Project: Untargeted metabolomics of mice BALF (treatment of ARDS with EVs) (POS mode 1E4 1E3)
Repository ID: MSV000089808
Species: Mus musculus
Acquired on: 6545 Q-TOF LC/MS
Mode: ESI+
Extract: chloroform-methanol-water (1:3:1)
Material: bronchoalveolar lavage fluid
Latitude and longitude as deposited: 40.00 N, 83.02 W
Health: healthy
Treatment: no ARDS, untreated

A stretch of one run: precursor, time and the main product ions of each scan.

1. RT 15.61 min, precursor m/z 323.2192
{84.9617, 149}
{91.0551, 73}
{100.0723, 139}
{100.9924, 96}
{103.0735, 105}
{131.0182, 87}
{147.0405, 106}
{210.8767, 76}
{227.0451, 83}
{231.1386, 62}
{259.0263, 70}
{259.1286, 83}
{277.0924, 82}
{277.1431, 57}
{291.1496, 85}
{291.1946, 999}
{305.2508, 104}
{323.2199, 215}

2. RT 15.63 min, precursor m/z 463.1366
{58.0645, 145}
{86.0929, 183}
{162.9722, 70}
{185.1144, 241}
{229.1201, 121}
{263.1637, 59}
{292.9044, 143}
{314.0966, 179}
{360.2809, 188}
{363.0711, 65}
{367.1013, 137}
{380.8987, 147}
{399.2220, 140}
{425.1457, 64}
{431.0385, 60}
{441.2188, 72}
{449.1559, 65}
{463.1357, 999}

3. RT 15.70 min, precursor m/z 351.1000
{69.0702, 885}
{214.9279, 102}
{256.9925, 163}
{277.1800, 489}
{282.9030, 447}
{289.2215, 397}
{291.9104, 181}
{292.2337, 726}
{299.1693, 268}
{313.0455, 201}
{319.1162, 999}
{319.1611, 107}
{319.2181, 656}
{333.1988, 635}
{336.2331, 546}
{351.0977, 457}

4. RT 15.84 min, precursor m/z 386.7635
{71.0865, 49}
{86.0960, 283}
{119.0877, 79}
{162.9454, 52}
{163.0147, 85}
{166.0640, 43}
{277.1234, 42}
{281.2612, 46}
{293.1770, 132}
{294.1791, 67}
{295.1944, 999}
{296.1997, 131}

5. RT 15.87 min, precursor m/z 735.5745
{184.0741, 999}
{185.0768, 145}
{735.5796, 141}

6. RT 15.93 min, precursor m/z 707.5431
{184.0733, 999}
{185.0756, 103}
{707.5444, 110}

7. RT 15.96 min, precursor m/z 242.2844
{57.0689, 550}
{71.0854, 673}
{84.9583, 241}
{85.1001, 999}
{100.0718, 143}
{111.1183, 379}
{122.8557, 69}
{167.0340, 274}
{192.9366, 299}
{224.1191, 73}
{242.2820, 824}

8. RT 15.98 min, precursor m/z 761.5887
{184.0743, 999}
{185.0772, 183}
{761.5881, 102}

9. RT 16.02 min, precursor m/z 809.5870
{147.1245, 9}
{184.0728, 7}
{463.9930, 9}
{569.3720, 8}
{604.5604, 6}
{636.1682, 13}
{764.4957, 21}
{777.3440, 17}
{777.4300, 14}
{789.4699, 8}
{799.6871, 5}
{807.3030, 21}
{807.8940, 6}
{807.9561, 14}
{809.5843, 999}

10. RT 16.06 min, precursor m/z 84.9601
{56.9395, 14}
{56.9658, 138}
{74.9582, 9}
{84.9597, 999}

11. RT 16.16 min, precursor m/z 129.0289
{55.0025, 101}
{55.0542, 101}
{79.0127, 86}
{84.9564, 90}
{97.0049, 999}
{109.0243, 72}
{111.1144, 115}

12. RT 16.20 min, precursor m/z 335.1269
{137.1346, 75}
{150.0907, 111}
{170.9257, 44}
{201.1259, 46}
{212.9873, 68}
{241.0705, 41}
{252.8708, 54}
{269.2469, 72}
{289.0048, 48}
{303.2178, 999}
{304.2172, 61}
{317.2109, 52}
{333.1585, 95}
{335.1300, 550}
